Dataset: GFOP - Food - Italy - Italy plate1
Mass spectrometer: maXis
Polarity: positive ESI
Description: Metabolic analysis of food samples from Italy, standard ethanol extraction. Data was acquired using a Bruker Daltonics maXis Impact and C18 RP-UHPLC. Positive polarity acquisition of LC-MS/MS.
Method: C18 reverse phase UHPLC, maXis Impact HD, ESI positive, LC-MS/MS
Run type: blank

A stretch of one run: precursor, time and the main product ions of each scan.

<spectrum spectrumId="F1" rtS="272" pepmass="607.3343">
<mz>70.065 133.059 136.075 155.080 183.147 184.072 185.164 211.145 213.086 213.158 217.131 230.112 231.115 240.171 245.128 252.133 261.121 315.083 337.223 338.224 365.218 366.218 376.222 399.205 408.185 581.348 594.324</mz>
<intensity>0.07 0.05 0.20 0.11 0.13 0.05 0.22 0.04 0.16 0.18 0.11 1.00 0.11 0.08 0.10 0.11 0.08 0.04 0.36 0.09 0.19 0.04 0.07 0.06 0.06 0.05 0.07</intensity>
</spectrum>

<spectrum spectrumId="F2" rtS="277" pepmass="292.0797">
<mz>81.069 90.032 95.059 96.069 107.060 108.043 120.081 122.070 123.078 124.085 146.033 156.009 159.109 181.988 186.032 187.145 198.102 199.109 202.106 204.039 211.084 213.114 214.120 239.090 240.094 242.069 273.185 279.090</mz>
<intensity>0.06 0.06 0.21 0.24 0.06 0.14 0.05 0.08 1.00 0.57 0.13 0.14 0.07 0.19 0.14 0.09 0.08 0.06 0.10 0.21 0.06 0.31 0.20 0.42 0.11 0.10 0.05 0.06</intensity>
</spectrum>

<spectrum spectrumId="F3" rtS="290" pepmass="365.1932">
<mz>81.068 107.085 109.099 121.098 124.081 130.064 131.082 133.099 144.077 145.048 145.100 147.111 161.043 161.096 161.129 162.090 173.132 175.148 179.083 183.115 192.101 202.107 207.080 213.162 217.120 261.149 306.148 365.193</mz>
<intensity>0.03 0.03 0.03 0.03 0.03 0.03 0.04 0.03 0.05 0.03 0.05 0.04 0.03 0.03 0.03 0.03 0.07 0.04 0.12 0.03 0.07 0.03 0.07 0.03 0.04 0.03 0.11 1.00</intensity>
</spectrum>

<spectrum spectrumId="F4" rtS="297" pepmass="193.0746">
<mz>80.049 83.059 95.059 96.067 106.049 107.060 123.078 124.081 125.070 140.055 156.067 157.074 158.074 171.088 181.075 182.073 183.078 184.084</mz>
<intensity>0.07 0.06 0.88 0.85 0.04 0.04 1.00 0.10 0.04 0.06 0.08 0.10 0.07 0.08 0.05 0.04 0.14 0.18</intensity>
</spectrum>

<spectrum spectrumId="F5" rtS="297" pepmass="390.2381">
<mz>114.065 124.085 125.089 137.058 198.101 199.104 200.112 201.120 202.123 204.042 206.037 207.041 214.096 215.098 216.103 217.104 320.166 387.147 388.142 390.237</mz>
<intensity>0.45 0.13 0.05 0.15 1.00 0.84 0.31 0.18 0.05 0.04 0.16 0.09 0.58 0.62 0.19 0.05 0.04 0.04 0.13 0.08</intensity>
</spectrum>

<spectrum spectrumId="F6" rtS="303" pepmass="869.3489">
<mz>124.086 175.146 279.090 383.170 394.129 440.188 447.138 448.142 464.138 494.095 510.090 512.105 591.263 592.265 595.195 618.344 682.306 683.309 684.311 698.302 699.303 700.302 718.272 746.269 747.272 748.271 749.267 869.349</mz>
<intensity>0.04 0.02 0.02 0.03 0.02 0.03 0.04 0.04 0.03 0.02 0.02 0.02 0.07 0.03 0.02 0.03 0.24 0.11 0.03 0.16 0.07 0.03 0.03 0.21 0.11 0.04 0.02 1.00</intensity>
</spectrum>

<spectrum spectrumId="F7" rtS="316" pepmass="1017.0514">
<mz>150.057 169.132 197.127 201.122 227.101 249.125 296.198 300.191 308.195 326.169 340.159 342.182 409.245 453.243 455.264 463.256 472.292 475.222 476.227 537.304 555.330 583.323 584.325 638.353 809.421 908.488 988.030 988.527</mz>
<intensity>0.15 0.15 0.24 0.40 0.61 0.31 0.26 0.53 0.15 0.42 0.15 0.19 0.15 0.15 0.32 0.18 0.24 1.00 0.24 0.16 0.19 0.81 0.22 0.35 0.19 0.17 0.19 0.17</intensity>
</spectrum>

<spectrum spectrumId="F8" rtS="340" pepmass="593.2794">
<mz>119.085 121.103 124.086 175.146 185.083 186.030 186.090 187.095 204.042 217.072 218.080 266.045 268.062 273.184 301.072 331.185 357.099 371.117 372.122 373.131 374.133 404.114 406.235 407.241 442.205 547.275 548.278 593.280</mz>
<intensity>0.04 0.03 0.06 0.11 0.03 0.02 0.16 0.04 0.06 0.13 0.14 0.02 0.04 0.06 0.07 0.02 0.05 0.43 0.22 0.14 0.03 0.03 0.07 0.02 0.06 0.13 0.05 1.00</intensity>
</spectrum>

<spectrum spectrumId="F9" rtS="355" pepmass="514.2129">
<mz>137.058 138.058 145.097 147.117 157.096 159.040 163.074 167.068 168.070 169.071 189.050 193.084 207.102 217.120 221.115 259.164 275.159 276.164 277.175 317.134 371.182 393.166 394.169 453.187 454.189 455.192 498.187 514.212</mz>
<intensity>0.74 0.06 0.06 0.05 0.06 0.13 0.14 1.00 0.08 0.07 0.24 0.59 0.13 0.13 0.05 0.07 0.08 0.05 0.07 0.10 0.20 0.95 0.21 0.81 0.19 0.07 0.09 0.80</intensity>
</spectrum>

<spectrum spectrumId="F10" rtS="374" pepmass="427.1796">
<mz>95.084 118.064 119.072 124.086 137.060 144.079 182.094 184.111 186.029 204.042 212.143 213.148 214.147 228.137 231.089 240.137 241.144 242.151 244.132 256.133 257.131 258.143 272.126 273.132 345.206 363.220 364.217 427.179</mz>
<intensity>0.06 0.24 0.93 0.12 0.10 0.07 0.06 0.31 0.10 0.37 0.77 0.34 0.05 0.06 0.05 0.25 0.20 0.13 0.15 0.26 0.07 0.07 0.44 0.11 0.05 0.24 0.06 1.00</intensity>
</spectrum>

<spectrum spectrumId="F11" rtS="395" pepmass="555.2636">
<mz>124.086 137.058 176.142 177.145 186.032 192.137 193.085 193.140 204.042 212.082 228.101 238.088 240.104 241.107 297.206 298.143 310.179 361.169 362.171 363.168 368.221 369.226 370.237 384.216 432.183 553.113 555.264</mz>
<intensity>0.27 0.17 0.97 0.13 0.11 0.46 0.11 0.06 0.37 0.12 0.05 0.04 0.75 0.11 0.14 0.21 0.07 1.00 0.22 0.06 0.13 0.04 0.06 0.13 0.08 0.04 0.63</intensity>
</spectrum>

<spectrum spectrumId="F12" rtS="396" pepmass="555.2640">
<mz>124.086 137.058 176.142 177.145 186.032 192.137 193.085 193.141 204.042 212.082 228.100 238.088 240.104 241.107 297.206 298.143 299.146 310.180 361.169 362.172 363.167 368.221 369.226 370.236 384.216 432.184 553.113 555.264</mz>
<intensity>0.29 0.22 1.00 0.13 0.11 0.58 0.09 0.07 0.41 0.13 0.05 0.05 0.82 0.11 0.16 0.20 0.04 0.07 0.97 0.22 0.05 0.13 0.04 0.06 0.13 0.07 0.06 0.54</intensity>
</spectrum>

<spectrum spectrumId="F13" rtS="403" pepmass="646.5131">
<mz>125.131 135.115 143.142 149.131 163.147 177.162 181.121 195.137 259.240 277.251 278.255 287.236 305.246 306.250 323.257 324.260</mz>
<intensity>0.05 0.12 0.07 0.18 0.06 0.05 0.13 0.05 0.15 1.00 0.20 0.14 0.48 0.10 0.58 0.12</intensity>
</spectrum>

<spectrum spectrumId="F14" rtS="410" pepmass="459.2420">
<mz>124.085 144.079 175.061 212.143 214.157 226.159 227.160 229.181 230.152 242.152 243.157 258.148 273.207 278.151 288.194 293.175 294.182 304.189 305.193 331.120 336.159 342.112 357.137 358.140 359.137 413.200 414.204 459.242</mz>
<intensity>0.05 0.09 0.05 0.10 0.08 0.06 0.05 0.19 0.04 0.54 0.10 0.06 0.14 0.17 0.20 0.19 0.04 0.54 0.11 0.06 0.07 0.08 1.00 0.25 0.07 0.29 0.10 0.29</intensity>
</spectrum>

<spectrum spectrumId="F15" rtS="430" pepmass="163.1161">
<mz>78.044 79.052 91.053 93.057 103.053 105.057 106.064 107.067 113.054 118.063 119.053 120.043 120.080 121.048 121.085 125.050 126.063 127.070 132.042 134.094 135.099 137.045 141.086 148.074 149.078 149.120 151.061 153.074</mz>
<intensity>0.05 0.07 0.08 0.07 0.16 0.10 0.69 0.05 0.16 0.17 0.75 0.38 0.26 0.05 0.10 0.06 0.15 0.05 0.12 0.43 0.05 0.64 0.12 1.00 0.09 0.07 0.10 0.06</intensity>
</spectrum>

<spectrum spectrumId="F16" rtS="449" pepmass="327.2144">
<mz>148.074 149.077 154.110 176.104 231.127</mz>
<intensity>1.00 0.10 0.20 0.23 0.06</intensity>
</spectrum>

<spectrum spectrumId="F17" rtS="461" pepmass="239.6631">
<mz>118.064 129.056 135.056 137.046 137.071 140.096 143.071 150.079 151.087 157.087 165.102 167.071 168.079 173.072 174.079 175.083 181.087 182.089 189.096 190.101 196.103 203.112 204.118 218.133 230.095</mz>
<intensity>0.05 0.12 0.06 0.07 0.08 0.04 0.26 0.05 0.20 0.09 0.15 0.15 0.06 0.05 0.13 0.07 0.19 0.19 0.23 0.07 0.29 0.22 0.88 1.00 0.05</intensity>
</spectrum>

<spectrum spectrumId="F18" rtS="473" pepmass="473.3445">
<mz>95.086 147.117 149.129 473.345</mz>
<intensity>0.05 0.04 0.04 1.00</intensity>
</spectrum>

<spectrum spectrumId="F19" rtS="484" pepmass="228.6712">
<mz>132.077 140.095 149.068 154.111 157.088 163.082 171.094 179.112 185.111 193.125 207.142</mz>
<intensity>0.10 0.23 0.08 0.27 0.08 0.23 0.85 0.10 0.42 1.00 0.70</intensity>
</spectrum>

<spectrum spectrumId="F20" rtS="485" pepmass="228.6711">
<mz>132.079 140.095 149.072 157.086 163.075 171.094 178.103 179.110 185.111 193.126 207.142</mz>
<intensity>0.18 0.21 0.22 0.19 0.16 1.00 0.17 0.19 0.57 0.64 0.53</intensity>
</spectrum>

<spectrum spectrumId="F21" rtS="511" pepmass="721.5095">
<mz>184.072 307.263 362.174 363.278 369.203 393.260 577.517 578.519 721.508</mz>
<intensity>1.00 0.19 0.06 0.04 0.06 0.05 0.08 0.05 0.53</intensity>
</spectrum>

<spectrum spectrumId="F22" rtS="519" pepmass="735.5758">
<mz>184.071 185.073 378.295 379.279 381.267</mz>
<intensity>1.00 0.13 0.05 0.13 0.07</intensity>
</spectrum>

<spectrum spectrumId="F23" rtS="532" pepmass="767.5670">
<mz>184.072 395.277 396.279</mz>
<intensity>1.00 0.96 0.22</intensity>
</spectrum>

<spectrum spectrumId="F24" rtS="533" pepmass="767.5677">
<mz>184.072 185.075 395.276 396.279 397.281</mz>
<intensity>0.97 0.04 1.00 0.25 0.04</intensity>
</spectrum>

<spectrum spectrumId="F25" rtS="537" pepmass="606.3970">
<mz>89.059 144.075 603.546 606.396</mz>
<intensity>0.06 0.05 0.05 1.00</intensity>
</spectrum>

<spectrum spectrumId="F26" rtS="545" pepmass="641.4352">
<mz>641.436</mz>
<intensity>1.00</intensity>
</spectrum>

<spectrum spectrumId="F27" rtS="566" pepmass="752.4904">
<mz>184.071 185.076 186.079 337.106 361.271 362.282 423.304 752.490</mz>
<intensity>1.00 0.17 0.09 0.06 0.14 0.06 0.13 0.85</intensity>
</spectrum>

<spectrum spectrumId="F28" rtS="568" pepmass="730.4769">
<mz>184.072 185.076 337.276 339.290 340.294 730.478</mz>
<intensity>1.00 0.07 0.11 0.12 0.05 0.41</intensity>
</spectrum>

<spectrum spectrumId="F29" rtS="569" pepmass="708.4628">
<mz>184.072 708.464</mz>
<intensity>0.05 1.00</intensity>
</spectrum>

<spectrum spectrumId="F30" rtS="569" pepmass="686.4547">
<mz>133.082 210.117 353.286 447.292 621.432 686.452</mz>
<intensity>0.06 0.04 0.03 0.07 0.04 1.00</intensity>
</spectrum>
